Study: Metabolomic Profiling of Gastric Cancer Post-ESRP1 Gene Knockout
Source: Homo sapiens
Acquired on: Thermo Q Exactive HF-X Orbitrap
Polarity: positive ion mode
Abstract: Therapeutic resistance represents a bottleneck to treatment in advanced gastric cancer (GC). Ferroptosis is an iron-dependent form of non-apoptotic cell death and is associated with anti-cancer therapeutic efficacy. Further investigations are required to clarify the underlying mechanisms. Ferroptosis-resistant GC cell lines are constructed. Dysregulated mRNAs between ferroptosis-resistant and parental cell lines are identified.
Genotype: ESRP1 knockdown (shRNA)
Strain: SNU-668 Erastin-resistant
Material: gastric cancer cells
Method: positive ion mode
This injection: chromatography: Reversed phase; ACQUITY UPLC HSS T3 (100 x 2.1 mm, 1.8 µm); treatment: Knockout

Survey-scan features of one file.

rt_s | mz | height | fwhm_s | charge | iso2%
29 | 327.9564 | 2.0e6 | 3 | - | -
29 | 229.9800 | 1.8e6 | 3 | - | -
29 | 245.9537 | 1.5e6 | 2 | - | -
29 | 461.9458 | 1.3e6 | 2 | - | -
29 | 333.9643 | 1.3e6 | 2 | - | -
29 | 234.1081 | 1.2e6 | 2 | - | -
29 | 223.9720 | 1.2e6 | 2 | - | -
29 | 219.0472 | 1.2e6 | 3 | - | -
29 | 246.1810 | 1.1e6 | 5 | - | -
29 | 204.0979 | 1.1e6 | 4 | - | -
29 | 106.1139 | 1.1e6 | 2 | - | -
29 | 398.8389 | 9.8e5 | 2 | - | -
29 | 291.1292 | 9.1e5 | 2 | - | -
29 | 272.0638 | 8.0e5 | 2 | - | -
29 | 121.1224 | 1.2e7 | 6 | - | -
29 | 365.1047 | 8.2e6 | 3 | - | -
29 | 381.0786 | 7.7e6 | 3 | 1 | -
29 | 80.0500 | 6.5e6 | 3 | - | -
29 | 137.0709 | 5.1e6 | 2 | - | -
29 | 236.0405 | 4.6e6 | 2 | - | -
29 | 144.1018 | 3.2e6 | 6 | - | -
29 | 233.0629 | 2.9e6 | 3 | - | -
29 | 249.0367 | 2.8e6 | 2 | - | -
29 | 250.0931 | 2.7e6 | 2 | - | -
29 | 346.0400 | 2.6e6 | 2 | - | -
29 | 298.0961 | 2.2e6 | 2 | - | -
29 | 350.9848 | 1.8e6 | 11 | - | -
29 | 262.1030 | 1.4e6 | 2 | - | -
29 | 207.0974 | 1.3e6 | 2 | - | -
29 | 343.1435 | 1.1e6 | 2 | - | -
29 | 690.0071 | 1.0e6 | 2 | - | -
29 | 284.0847 | 7.9e5 | 7 | - | -
29 | 246.1555 | 7.8e5 | 2 | - | -
30 | 173.0420 | 6.9e6 | 3 | - | -
30 | 332.0945 | 5.5e6 | 2 | - | -
30 | 511.0955 | 4.8e6 | 3 | - | -
30 | 114.0664 | 3.6e6 | 2 | - | -
30 | 177.0868 | 3.2e6 | 2 | - | -
30 | 489.1136 | 2.5e6 | 2 | - | -
30 | 189.0158 | 2.4e6 | 2 | - | -
30 | 354.0764 | 2.3e6 | 2 | - | -
30 | 260.1964 | 2.3e6 | 4 | - | -
30 | 533.0770 | 2.1e6 | 2 | - | -
30 | 105.0036 | 1.6e6 | 3 | - | -
30 | 549.0516 | 1.5e6 | 2 | - | -
30 | 527.0696 | 1.4e6 | 2 | - | -
30 | 242.0533 | 7.7e5 | 2 | - | -
30 | 154.0264 | 6.4e6 | 2 | - | -
30 | 170.0325 | 6.1e6 | 2 | - | -
30 | 265.1114 | 4.2e6 | 3 | - | -
30 | 160.0344 | 4.0e6 | 2 | - | -
30 | 154.0586 | 3.8e6 | 2 | - | -
30 | 431.2352 | 3.4e6 | 3 | - | -
30 | 115.0368 | 2.9e6 | 5 | - | -
30 | 133.0738 | 2.0e6 | 2 | - | -
30 | 205.0818 | 1.6e6 | 3 | - | -
30 | 136.0481 | 1.6e6 | 3 | - | -
30 | 104.0887 | 1.5e6 | 8 | - | -
30 | 235.0921 | 1.5e6 | 2 | - | -
30 | 386.0249 | 9.3e5 | 6 | - | -
30 | 255.1448 | 8.7e5 | 2 | - | -
31 | 370.0507 | 3.4e6 | 4 | - | -
31 | 351.0681 | 3.1e6 | 2 | - | -
31 | 260.1714 | 2.9e6 | 3 | - | -
31 | 488.2567 | 2.5e6 | 3 | - | -
31 | 317.1924 | 2.4e6 | 3 | - | -
31 | 260.0526 | 2.3e6 | 2 | - | -
31 | 335.0939 | 2.1e6 | 2 | - | -
31 | 244.0787 | 2.0e6 | 7 | - | -
31 | 134.1175 | 1.9e6 | 3 | - | -
31 | 272.1712 | 1.8e6 | 3 | - | -
31 | 161.0920 | 1.6e6 | 3 | - | -
31 | 144.1257 | 1.5e6 | 4 | - | -
31 | 225.1317 | 1.5e6 | 3 | - | -
31 | 244.6323 | 1.4e6 | 2 | - | -
31 | 369.2488 | 1.3e6 | 2 | - | -
31 | 217.1657 | 1.3e6 | 3 | - | -
31 | 374.2139 | 1.3e6 | 2 | - | -
31 | 117.0679 | 1.2e6 | 3 | - | -
31 | 191.1026 | 1.2e6 | 3 | - | -
31 | 301.1500 | 1.0e6 | 2 | - | -
31 | 230.1132 | 8.3e5 | 5 | - | -
31 | 274.1868 | 7.8e5 | 2 | - | -
31 | 160.1331 | 8.4e6 | 2 | - | -
31 | 224.1278 | 4.6e6 | 2 | - | -
31 | 173.0920 | 4.4e6 | 2 | - | -
31 | 187.1075 | 3.0e6 | 2 | - | -
31 | 230.1860 | 2.4e6 | 4 | - | -
31 | 386.0464 | 2.2e6 | 2 | - | -
31 | 347.0244 | 2.1e6 | 2 | - | -
31 | 104.0709 | 1.9e6 | 7 | - | -
31 | 686.0971 | 1.7e6 | 3 | - | -
31 | 384.9801 | 1.6e6 | 2 | - | -
31 | 369.0062 | 1.6e6 | 3 | - | -
31 | 136.0743 | 1.5e6 | 3 | - | -
31 | 162.0747 | 1.4e6 | 3 | - | -
31 | 304.1609 | 1.3e6 | 4 | - | -
31 | 248.1488 | 1.2e6 | 5 | - | -
31 | 245.1127 | 1.2e6 | 3 | - | -
31 | 269.1604 | 1.0e6 | 2 | - | -
31 | 362.0140 | 9.2e5 | 2 | - | -
32 | 85.0288 | 3.7e6 | 5 | - | -
32 | 241.1542 | 2.5e6 | 6 | - | -
32 | 217.0679 | 1.4e6 | 5 | - | -
32 | 329.0251 | 1.2e6 | 2 | - | -
32 | 282.1191 | 1.1e6 | 2 | - | -
32 | 244.1288 | 9.0e5 | 3 | - | -
32 | 129.1023 | 8.2e5 | 5 | - | -
32 | 156.0420 | 4.0e6 | 4 | - | -
32 | 162.0499 | 2.6e6 | 3 | - | -
32 | 178.0238 | 2.0e6 | 3 | - | -
32 | 194.1175 | 2.0e6 | 3 | - | -
32 | 313.0512 | 1.4e6 | 5 | - | -
32 | 160.9200 | 1.3e6 | 11 | - | -
32 | 405.9837 | 1.0e6 | 3 | - | -
32 | 140.0681 | 5.6e6 | 6 | - | -
32 | 181.0094 | 2.6e6 | 5 | - | -
32 | 196.9834 | 1.7e6 | 5 | - | -
32 | 185.9901 | 1.5e6 | 4 | - | -
32 | 226.0448 | 1.4e6 | 5 | - | -
32 | 179.9821 | 1.2e6 | 9 | - | -
32 | 358.8205 | 1.1e6 | 9 | - | -
32 | 336.8388 | 1.0e6 | 7 | - | -
32 | 284.8882 | 8.2e5 | 3 | - | -
32 | 222.9879 | 8.2e5 | 2 | - | -
32 | 389.1201 | 8.0e5 | 3 | - | -
33 | 294.8542 | 2.8e6 | 6 | - | -
33 | 176.8939 | 1.5e6 | 10 | - | -
33 | 194.0221 | 1.0e6 | 6 | - | -
33 | 242.0185 | 9.9e5 | 4 | - | -
33 | 254.0185 | 7.9e5 | 3 | - | -
33 | 76.0398 | 4.9e6 | 9 | - | -
33 | 367.1385 | 2.8e6 | 4 | - | -
33 | 164.0081 | 2.6e6 | 6 | - | -
33 | 382.8646 | 1.4e6 | 4 | - | -
33 | 311.9823 | 1.1e6 | 3 | - | -
33 | 333.9640 | 8.8e5 | 2 | - | -
33 | 352.8126 | 8.2e5 | 4 | - | -
33 | 209.9959 | 8.1e5 | 2 | - | -
33 | 296.9828 | 7.9e5 | 2 | - | -
33 | 420.8205 | 7.7e5 | 2 | - | -
34 | 326.0134 | 7.9e6 | 4 | - | -
34 | 204.0628 | 4.9e6 | 4 | - | -
34 | 278.8803 | 4.8e6 | 5 | - | -
34 | 262.9063 | 4.0e6 | 4 | - | -
34 | 150.9766 | 3.9e6 | 9 | - | -
34 | 220.0366 | 2.2e6 | 5 | - | -
34 | 398.8387 | 2.0e6 | 2 | - | -
34 | 104.1113 | 1.6e6 | 2 | - | -
34 | 374.0361 | 1.6e6 | 6 | - | -
34 | 445.9712 | 1.5e6 | 3 | - | -
34 | 166.9505 | 1.3e6 | 2 | - | -
34 | 312.9567 | 1.3e6 | 4 | - | -
34 | 178.9925 | 1.2e6 | 5 | - | -
34 | 184.1187 | 1.0e6 | 8 | - | -
34 | 83.0608 | 1.0e6 | 11 | - | -
34 | 194.9663 | 8.1e5 | 5 | - | -
34 | 330.0722 | 1.1e7 | 6 | 1 | -
34 | 80.0499 | 1.1e7 | 5 | - | -
34 | 352.0540 | 2.8e6 | 6 | - | -
34 | 368.0284 | 2.5e6 | 6 | - | -
34 | 304.0314 | 2.1e6 | 4 | - | -
34 | 88.0397 | 2.1e6 | 5 | - | -
34 | 142.0263 | 2.1e6 | 5 | - | -
34 | 152.0317 | 2.0e6 | 6 | - | -
34 | 124.9999 | 2.0e6 | 5 | - | -
34 | 390.0101 | 1.9e6 | 6 | - | -
34 | 271.0742 | 1.5e6 | 3 | - | -
34 | 213.1231 | 1.5e6 | 6 | - | -
34 | 414.8126 | 1.4e6 | 3 | - | -
34 | 229.1543 | 1.3e6 | 5 | - | -
34 | 88.0220 | 1.3e6 | 7 | - | -
34 | 170.0574 | 1.1e6 | 2 | - | -
34 | 116.0344 | 1.1e6 | 9 | - | -
34 | 173.0783 | 1.0e6 | 2 | - | -
34 | 284.0985 | 9.7e5 | 3 | - | -
34 | 323.0381 | 9.2e5 | 3 | - | -
34 | 220.0189 | 9.0e5 | 5 | - | -
34 | 74.0242 | 8.4e5 | 4 | - | -
34 | 216.0628 | 8.1e5 | 6 | - | -
35 | 165.0545 | 1.2e7 | 4 | 1 | -
35 | 86.0968 | 1.1e7 | 2 | - | -
35 | 102.0552 | 7.7e6 | 5 | - | -
35 | 218.1383 | 5.7e6 | 5 | 1 | -
35 | 74.0605 | 5.0e6 | 9 | - | -
35 | 134.0269 | 4.2e6 | 3 | - | -
35 | 119.0492 | 3.6e6 | 5 | - | -
35 | 344.0579 | 2.5e6 | 5 | - | -
35 | 189.1231 | 2.1e6 | 3 | - | -
35 | 313.0288 | 1.9e6 | 9 | - | -
35 | 178.0531 | 1.9e6 | 3 | - | -
35 | 219.1336 | 1.4e6 | 6 | - | -
35 | 318.1188 | 1.3e6 | 3 | - | -
35 | 119.0834 | 1.2e6 | 3 | - | -
35 | 162.0760 | 1.2e6 | 4 | - | -
35 | 299.0132 | 1.2e6 | 6 | - | -
35 | 286.0963 | 1.2e6 | 3 | - | -
35 | 119.0353 | 1.1e6 | 3 | - | -
35 | 310.1755 | 1.1e6 | 6 | - | -
35 | 87.0557 | 1.0e6 | 10 | - | -
